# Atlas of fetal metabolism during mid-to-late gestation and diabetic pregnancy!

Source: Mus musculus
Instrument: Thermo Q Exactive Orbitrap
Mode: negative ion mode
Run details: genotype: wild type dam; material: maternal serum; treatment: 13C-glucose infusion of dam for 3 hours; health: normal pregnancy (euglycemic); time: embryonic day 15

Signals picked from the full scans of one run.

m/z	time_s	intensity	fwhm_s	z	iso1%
298.9122	189	4.2e4	69	-	-
116.9269	189	4.1e4	88	-	-
242.0213	189	3.4e4	28	-	-
290.0620	189	3.4e4	22	-	-
404.0265	189	3.3e4	28	-	-
446.1549	189	3.2e4	19	-	-
138.9859	189	2.2e4	66	-	-
393.1085	189	2.2e4	22	-	-
136.9897	193	7.5e4	28	-	-
378.0303	193	7.1e4	22	-	-
349.0008	193	5.5e4	16	-	-
151.0055	193	4.2e4	54	-	-
103.0020	193	3.9e4	94	-	-
336.8970	193	3.7e4	79	-	-
215.0660	193	3.5e4	91	-	-
279.9945	193	3.2e4	22	-	-
204.0368	193	2.9e4	28	-	-
135.9434	193	2.9e4	91	-	-
281.0975	193	2.7e4	13	-	-
215.0190	193	2.6e4	19	-	-
111.0218	193	2.6e4	16	-	-
116.0489	193	2.3e4	28	-	-
322.0758	193	1.9e4	25	-	-
89.0138	196	1.7e5	13	-	-
182.9540	196	9.9e4	85	-	-
163.0699	196	7.0e4	44	-	-
199.9953	196	5.1e4	38	-	-
151.0109	196	4.8e4	22	-	-
257.0767	196	3.0e4	47	-	-
186.0390	196	2.3e4	41	-	-
208.0270	196	2.3e4	16	-	-
400.0528	196	2.1e4	22	-	-
107.0486	199	1.1e5	51	-	-
207.0861	199	1.1e5	44	-	-
249.0615	199	5.0e4	28	-	-
171.0760	199	4.8e4	69	-	-
240.0841	199	4.4e4	44	-	-
110.9871	199	4.2e4	50	-	-
255.0967	199	4.1e4	44	-	-
195.0319	199	3.9e4	38	-	-
111.0143	199	3.3e4	22	-	-
269.0783	199	2.8e4	51	-	-
180.0652	199	2.5e4	63	-	-
338.0869	199	2.0e4	31	-	-
96.9832	199	1.7e4	28	-	-
440.0748	202	2.2e5	15	1	23
132.0108	202	1.6e5	41	-	-
79.9554	202	1.5e5	15	-	-
198.9528	202	1.0e5	106	-	-
211.9173	202	8.4e4	35	-	-
454.0907	202	6.8e4	15	-	-
439.0559	202	6.4e4	19	-	-
111.0309	202	5.4e4	25	-	-
111.0494	202	4.2e4	32	-	-
263.0382	202	3.6e4	38	-	-
194.9045	202	3.2e4	60	-	-
112.0153	202	2.7e4	25	-	-
86.0232	202	2.4e4	44	-	-
446.9918	205	3.4e5	16	1	15
423.0885	205	2.5e5	22	1	17
233.9830	205	2.5e5	25	1	10
431.1105	205	1.5e5	19	1	23
385.9660	205	1.3e5	19	-	-
425.0102	205	1.1e5	16	-	-
213.0000	205	1.0e5	22	-	-
273.9757	205	6.5e4	22	-	-
80.9636	205	6.0e4	121	-	-
428.1114	205	5.9e4	12	-	-
132.0433	205	5.7e4	25	-	-
507.9493	205	5.3e4	16	-	-
489.9386	205	5.2e4	19	-	-
462.9658	205	4.8e4	16	-	-
111.0068	205	3.7e4	59	-	-
463.9425	205	3.5e4	12	-	-
249.9570	205	3.5e4	25	-	-
658.0786	205	3.4e4	12	-	-
200.0012	205	3.3e4	50	-	-
265.0818	205	3.1e4	38	-	-
256.0927	205	3.1e4	38	-	-
401.0443	205	2.5e4	22	-	-
106.0408	205	2.3e4	15	-	-
121.0643	205	2.0e4	38	-	-
73.0279	208	4.9e5	41	1	5
182.8984	208	1.4e5	22	-	-
211.9207	208	1.4e5	12	-	-
258.9199	208	7.1e4	97	-	-
211.9607	208	4.8e4	19	-	-
212.0434	208	4.3e4	19	-	-
135.0557	208	3.4e4	35	-	-
86.9857	208	3.0e4	32	-	-
211.9761	208	3.0e4	16	-	-
184.8949	208	2.9e4	19	-	-
166.0454	208	1.8e4	22	-	-
177.0390	211	1.4e5	38	-	-
211.9654	211	1.2e5	25	-	-
165.0542	211	1.0e5	41	-	-
133.0488	211	8.9e4	68	-	-
122.0231	211	5.6e4	44	-	-
221.0288	211	4.7e4	44	-	-
324.0016	211	4.4e4	16	-	-
133.0594	211	4.2e4	44	-	-
136.0590	211	2.9e4	31	-	-
675.2906	211	2.8e4	19	-	-
230.9850	211	1.8e4	32	-	-
371.0325	214	3.1e5	62	-	-
407.0134	214	1.0e5	25	-	-
561.0431	214	7.1e4	22	-	-
423.9937	214	5.8e4	22	-	-
212.0095	214	5.6e4	35	-	-
326.1230	214	4.7e4	62	-	-
411.0397	214	2.4e4	13	-	-
449.0235	214	2.3e4	13	-	-
182.9419	214	1.8e4	44	-	-
172.0390	214	1.8e4	16	-	-
144.0286	214	1.8e4	22	-	-
300.9858	218	2.6e5	19	-	-
164.0007	218	1.0e5	35	-	-
400.0900	218	6.8e4	44	-	-
370.9533	218	6.5e4	29	-	-
88.0388	218	6.4e4	81	-	-
212.0368	218	5.6e4	29	-	-
409.0098	218	3.3e4	22	-	-
408.1135	218	2.7e4	13	-	-
197.9564	218	2.4e4	67	-	-
102.0181	218	2.4e4	72	-	-
341.0862	218	2.2e4	38	-	-
243.0796	218	2.0e4	35	-	-
210.0791	218	1.9e4	25	-	-
161.0075	221	3.3e5	35	-	-
174.0545	221	3.1e5	29	1	19
210.9847	221	7.7e4	32	-	-
202.0707	221	5.8e4	68	-	-
538.0683	221	5.6e4	19	-	-
193.0804	221	5.3e4	69	-	-
190.0164	221	5.2e4	29	-	-
182.9289	221	4.6e4	50	-	-
130.0647	221	3.9e4	29	-	-
256.1544	221	3.6e4	16	-	-
401.0078	221	3.1e4	13	-	-
112.9699	221	2.9e4	16	-	-
130.0211	221	2.6e4	31	-	-
120.9949	221	2.3e4	22	-	-
382.0236	221	2.3e4	13	-	-
240.0979	221	2.3e4	32	-	-
197.0570	221	2.2e4	28	-	-
328.1057	221	2.0e4	19	-	-
131.0244	221	2.0e4	19	-	-
185.0120	224	4.7e5	56	2	21
182.9903	224	1.4e5	72	-	-
183.0278	224	1.4e5	84	-	-
147.0646	224	1.3e5	56	-	-
103.0660	224	1.2e5	31	-	-
187.9982	224	5.4e4	31	-	-
377.1041	224	4.2e4	34	-	-
166.0238	224	3.5e4	19	-	-
250.1437	224	2.8e4	82	-	-
362.9678	224	2.4e4	22	-	-
488.1152	224	2.1e4	19	-	-
146.0525	224	1.7e4	22	-	-
100.0024	227	2.0e5	31	-	-
72.9916	227	1.5e5	40	-	-
182.9374	227	1.3e5	19	-	-
164.0564	227	7.4e4	40	-	-
385.1270	227	5.5e4	25	-	-
386.0383	227	5.4e4	28	-	-
222.9903	227	4.8e4	31	-	-
373.0523	227	4.7e4	22	-	-
120.0108	227	4.1e4	44	-	-
184.9343	227	4.0e4	41	-	-
289.1395	227	2.2e4	22	-	-
181.0257	230	1.4e5	72	-	-
164.0924	230	7.3e4	37	-	-
181.0755	230	6.6e4	46	-	-
103.0419	230	6.2e4	22	-	-
180.0321	230	5.6e4	103	-	-
184.8919	230	4.6e4	60	-	-
166.0090	230	3.6e4	22	-	-
167.0156	230	3.6e4	40	-	-
175.0233	230	3.5e4	25	-	-
166.0106	230	3.0e4	13	-	-
162.0111	230	2.3e4	22	-	-
94.9544	230	2.2e4	63	-	-
199.0371	233	2.3e5	43	-	-
190.0705	233	1.8e5	69	-	-
161.0633	233	9.4e4	50	-	-
339.9814	233	9.0e4	28	-	-
203.0311	233	8.2e4	40	-	-
164.0630	233	5.7e4	16	-	-
165.9924	233	5.2e4	47	-	-
355.0142	233	4.9e4	40	-	-
182.9736	233	4.3e4	106	-	-
394.0905	233	3.9e4	25	-	-
353.0319	233	2.9e4	13	-	-
456.0698	236	2.2e5	24	1	22
182.9350	236	1.4e5	40	-	-
147.0435	236	1.4e5	22	-	-
168.0231	236	1.3e5	34	-	-
103.0267	236	1.1e5	34	-	-
355.0436	236	1.0e5	31	-	-
181.1130	236	6.0e4	22	-	-
208.0601	236	5.2e4	50	-	-
218.9952	236	4.7e4	19	-	-
225.0865	236	3.2e4	63	-	-
281.0976	236	2.9e4	16	-	-
165.0674	236	2.6e4	16	-	-
425.1184	240	2.7e5	37	1	25
92.0411	240	2.3e5	21	-	-
298.1048	240	2.1e5	62	1	14
408.1394	240	2.1e5	37	1	22
91.0370	240	2.0e5	18	-	-
433.0716	240	1.8e5	31	-	-
183.0412	240	1.7e5	56	-	-
392.1365	240	7.4e4	40	-	-
440.0960	240	6.5e4	31	-	-
164.0139	240	6.0e4	28	-	-
180.9839	240	5.4e4	28	-	-
454.1477	240	5.2e4	15	-	-
269.0655	240	4.7e4	44	-	-
615.1008	240	4.3e4	21	-	-
182.9458	240	3.7e4	25	-	-
166.0297	240	3.5e4	22	-	-
243.0610	243	4.4e5	40	-	-
90.0485	243	3.0e5	21	-	-
201.0561	243	2.7e5	37	-	-
279.0669	243	1.5e5	31	-	-
327.0222	243	1.4e5	24	-	-
163.0385	243	1.2e5	43	-	-
265.0430	243	9.8e4	27	-	-
82.9524	243	8.9e4	27	-	-
296.0985	243	7.9e4	43	-	-
200.0597	243	7.8e4	37	-	-
372.0361	243	6.8e4	69	-	-
198.0338	243	6.7e4	40	-	-
448.1344	243	5.3e4	19	-	-
287.0203	243	5.2e4	15	-	-
179.0545	246	1.5e5	31	-	-
168.0485	246	1.5e5	275	-	-
182.9875	246	1.2e5	40	-	-
404.1290	246	9.5e4	31	-	-
244.9633	246	8.0e4	275	-	-
105.0426	246	5.6e4	59	-	-
181.0217	246	5.2e4	27	-	-
216.0862	246	5.0e4	59	-	-
312.0711	246	4.9e4	37	-	-
187.0667	246	4.9e4	21	-	-
182.9803	246	4.7e4	28	-	-
177.0753	246	4.6e4	103	-	-
239.0911	246	4.5e4	62	-	-
299.1232	246	3.4e4	46	-	-
187.0473	249	4.4e5	28	-	-
71.0123	249	3.1e5	37	-	-
188.0504	249	2.8e5	28	-	-
292.1389	249	1.2e5	46	-	-
239.0386	249	1.1e5	37	-	-
183.0299	249	1.0e5	65	-	-
202.0594	249	8.1e4	27	-	-
103.0668	249	7.4e4	31	-	-
174.0392	249	7.4e4	37	-	-
133.0297	249	6.4e4	43	-	-
333.0922	249	6.2e4	12	-	-
245.1381	249	4.9e4	37	-	-
179.0099	249	4.6e4	46	-	-
273.9842	249	4.5e4	31	-	-
224.0817	249	3.9e4	131	-	-
203.0626	249	3.5e4	21	-	-
245.0766	252	4.7e5	40	1	16
193.0607	252	3.7e5	31	-	-
91.0531	252	2.5e5	28	-	-
103.0104	252	1.1e5	40	-	-
103.0493	252	1.1e5	25	-	-
94.0484	252	1.0e5	34	-	-
341.0780	252	9.8e4	31	-	-
162.0666	252	6.8e4	44	-	-
278.0703	252	5.9e4	18	-	-
74.0227	252	5.3e4	34	-	-
412.1016	252	5.2e4	27	-	-
328.0438	252	5.0e4	34	-	-
258.0778	252	4.3e4	21	-	-
233.0824	255	3.3e5	31	1	18
263.0220	255	3.2e5	22	1	14
192.0664	255	2.4e5	28	-	-
188.0595	255	1.8e5	28	-	-
115.0189	255	1.3e5	34	-	-
236.0844	255	9.3e4	50	-	-
232.0861	255	8.3e4	28	-	-
191.0697	255	7.8e4	25	-	-
236.0925	255	6.8e4	28	-	-
182.0646	255	6.2e4	18	-	-
437.0654	255	6.1e4	25	-	-
150.0213	255	6.0e4	50	-	-
317.0876	255	4.7e4	16	-	-
145.0126	255	4.3e4	31	-	-
188.9847	255	4.2e4	24	-	-
181.1144	255	2.8e4	15	-	-
288.9848	258	4.8e5	28	1	12
90.0492	258	4.1e5	21	-	-
92.0447	258	3.0e5	22	-	-
90.0291	258	2.6e5	28	-	-
91.0522	258	2.4e5	40	-	-
270.9744	258	2.3e5	31	-	-
157.0115	258	1.7e5	31	-	-
250.0377	258	1.4e5	40	-	-
291.9949	258	1.3e5	22	-	-
238.0911	258	7.0e4	34	-	-
379.0992	258	6.6e4	16	-	-
293.0506	258	5.5e4	13	-	-
187.1071	258	5.5e4	31	-	-
244.0642	258	5.2e4	43	-	-
322.0906	258	5.0e4	13	-	-
226.1070	258	4.6e4	46	-	-
229.0818	258	4.2e4	22	-	-
246.9603	258	4.1e4	47	-	-
90.0170	261	5.1e5	22	-	-
92.0088	261	4.2e5	22	-	-
221.0108	261	3.1e5	25	1	23
226.0820	261	2.8e5	31	1	21
291.0882	261	2.8e5	22	1	25
130.0696	261	2.3e5	22	-	-
130.1245	261	1.9e5	28	-	-
387.0753	261	1.9e5	22	-	-
224.0210	261	1.4e5	22	-	-
287.9885	261	1.1e5	31	-	-
279.0377	261	1.1e5	22	-	-
74.0232	261	1.0e5	19	-	-
130.0799	261	1.0e5	16	-	-
219.0761	261	1.0e5	28	-	-
346.1174	261	9.6e4	25	-	-
149.0542	261	9.6e4	28	-	-
192.9967	261	9.5e4	34	-	-
103.0277	261	9.2e4	37	-	-
110.0343	261	8.6e4	46	-	-
294.0978	261	8.5e4	16	-	-
191.0627	261	8.4e4	13	-	-
174.0756	261	8.3e4	34	-	-
290.0916	261	7.8e4	19	-	-
78.9939	261	6.0e4	19	-	-
338.0356	261	5.8e4	46	-	-
162.0214	261	5.8e4	34	-	-
146.0231	261	5.8e4	164	-	-
130.1059	261	5.0e4	44	-	-
413.1658	261	4.8e4	25	-	-
154.9456	261	4.7e4	13	-	-
170.0999	261	4.4e4	22	-	-
241.1010	261	4.2e4	34	-	-
281.0347	261	4.1e4	24	-	-
213.1118	261	4.0e4	25	-	-
366.9617	261	4.0e4	13	-	-
243.1225	261	3.9e4	25	-	-
300.1091	261	3.9e4	25	-	-
230.1133	264	2.5e5	37	1	16
170.9953	264	2.0e5	122	-	-
92.0212	264	1.7e5	19	-	-
92.0456	264	1.3e5	34	-	-
159.0283	264	1.2e5	28	-	-
374.1550	264	1.1e5	19	-	-
192.0321	264	9.8e4	28	-	-
358.1491	264	8.2e4	16	-	-
142.0856	264	7.8e4	28	-	-
237.0882	264	7.4e4	40	-	-
339.0488	264	7.0e4	16	-	-
223.0379	264	6.5e4	22	-	-
253.0373	264	5.2e4	16	-	-
154.0606	264	4.9e4	19	-	-
283.1020	264	4.9e4	19	-	-
293.1748	264	4.8e4	142	-	-
304.0511	264	4.7e4	13	-	-
381.2014	264	4.4e4	143	-	-
194.0442	264	4.3e4	25	-	-
211.0072	264	4.3e4	37	-	-
144.0438	264	4.1e4	22	-	-
164.0336	264	4.1e4	13	-	-
166.0763	264	4.0e4	65	-	-
325.1828	264	3.7e4	62	-	-
396.0702	267	2.2e5	16	-	-
172.9564	267	1.9e5	28	-	-
161.0439	267	1.8e5	47	-	-
167.0560	267	1.6e5	274	-	-
207.0760	267	1.5e5	19	-	-
202.1070	267	1.5e5	37	-	-
324.1647	267	1.3e5	16	-	-
238.1265	267	1.1e5	65	-	-
181.0162	267	7.3e4	16	-	-
103.0502	267	6.0e4	25	-	-
440.1401	267	5.3e4	13	-	-
269.9778	267	5.0e4	31	-	-
220.0605	267	4.6e4	19	-	-
242.1021	267	4.3e4	28	-	-
336.8970	267	4.2e4	41	-	-
96.0075	267	4.1e4	126	-	-
247.0923	267	4.1e4	28	-	-
94.9688	267	3.4e4	86	-	-
236.0761	267	3.4e4	25	-	-
167.0525	267	3.1e4	22	-	-
170.0781	267	2.8e4	25	-	-
113.0338	267	2.7e4	22	-	-
92.0246	270	3.8e5	19	-	-
130.0461	270	2.0e5	34	-	-
91.0210	270	1.7e5	31	-	-
197.0206	270	1.7e5	25	-	-
336.0710	270	1.4e5	37	-	-
